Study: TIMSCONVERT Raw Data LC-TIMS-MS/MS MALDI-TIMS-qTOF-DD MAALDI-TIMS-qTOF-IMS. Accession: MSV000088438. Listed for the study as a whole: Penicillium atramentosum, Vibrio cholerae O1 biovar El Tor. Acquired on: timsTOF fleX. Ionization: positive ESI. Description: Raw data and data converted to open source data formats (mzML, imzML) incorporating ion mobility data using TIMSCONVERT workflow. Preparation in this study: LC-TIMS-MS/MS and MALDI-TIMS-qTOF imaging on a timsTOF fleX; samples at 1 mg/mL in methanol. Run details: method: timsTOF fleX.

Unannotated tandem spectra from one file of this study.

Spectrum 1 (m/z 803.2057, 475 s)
803.210:51 803.205:39 441.293:29 441.283:26 381.248:34 307.715:25 246.150:37 168.111:24 138.099:44 133.089:100 133.087:83 123.095:26 116.083:33 109.078:27 109.076:37 109.070:35 103.076:69 101.061:32

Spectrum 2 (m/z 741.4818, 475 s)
739.840:34 739.836:23 577.851:22 485.977:30 374.181:23 347.738:21 268.928:26 153.105:23 145.088:25 133.089:100 133.087:86 129.092:22 127.077:26 124.084:28 124.082:49 123.095:24 116.091:26 109.076:31

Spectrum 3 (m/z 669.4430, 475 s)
483.656:50 435.892:48 388.001:55 386.924:50 386.017:47 365.003:48 308.178:55 294.197:47 289.869:48 267.174:45 187.135:51 133.089:78 133.087:65 129.094:68 129.092:93 127.077:97 103.076:63 102.069:100

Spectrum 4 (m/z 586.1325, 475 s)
487.836:39 440.799:42 340.226:39 333.232:41 329.722:41 318.220:50 299.200:48 269.188:40 264.184:52 189.133:45 133.089:75 133.087:100 133.085:44 129.094:90 129.092:46 116.086:52 101.061:95 101.060:54

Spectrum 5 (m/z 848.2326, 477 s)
646.425:26 541.330:28 440.799:26 397.275:26 249.172:28 177.115:40 160.109:27 153.103:37 145.088:27 133.089:100 131.107:44 131.093:31 129.094:34 124.084:50 117.093:38 102.068:61 101.061:53 101.060:65

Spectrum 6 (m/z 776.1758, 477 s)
774.543:40 774.534:64 774.525:47 774.521:47 774.191:64 774.182:53 368.259:43 177.117:46 147.105:43 133.089:100 133.087:62 131.093:46 131.073:47 129.092:64 109.078:48 103.078:40 103.076:71 102.071:40

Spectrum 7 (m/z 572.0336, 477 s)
502.329:43 431.282:61 379.448:44 357.253:42 356.208:58 343.224:60 320.960:58 319.205:40 316.205:47 314.213:50 292.708:42 177.117:49 147.101:44 133.089:95 133.087:100 124.082:48 109.075:47 102.069:71

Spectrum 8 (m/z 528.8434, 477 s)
480.298:50 389.231:52 387.882:40 373.255:49 346.813:49 342.217:42 324.196:47 314.723:42 288.930:47 276.840:48 267.169:67 213.795:49 205.148:47 147.100:39 133.089:100 133.087:61 103.076:96 102.069:56

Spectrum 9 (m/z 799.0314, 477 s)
734.147:26 660.442:24 591.727:26 586.897:24 476.327:25 447.285:23 426.781:25 397.279:25 322.236:28 270.179:24 235.166:24 219.161:28 147.103:24 147.101:27 133.089:30 133.087:100 133.081:36 131.071:28

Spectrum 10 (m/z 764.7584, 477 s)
760.476:19 631.439:25 489.817:19 440.974:19 177.115:32 153.101:25 147.105:30 133.091:26 133.089:95 133.087:100 129.094:21 129.092:23 124.084:26 113.060:21 103.078:20 103.076:44 102.068:41 101.061:55

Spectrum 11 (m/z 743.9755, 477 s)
734.211:19 665.117:16 617.083:16 466.313:17 461.307:16 177.115:29 173.118:22 153.103:23 153.099:16 133.089:100 133.087:81 131.089:19 129.094:18 124.084:23 117.093:17 109.076:23 103.076:72 102.071:38

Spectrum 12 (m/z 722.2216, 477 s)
722.229:22 720.484:24 534.338:14 177.117:14 147.103:26 133.091:14 133.089:100 133.087:84 131.107:15 129.092:17 116.086:15 109.078:22 109.076:28 103.078:46 102.071:26 102.068:18 101.061:14 101.060:14
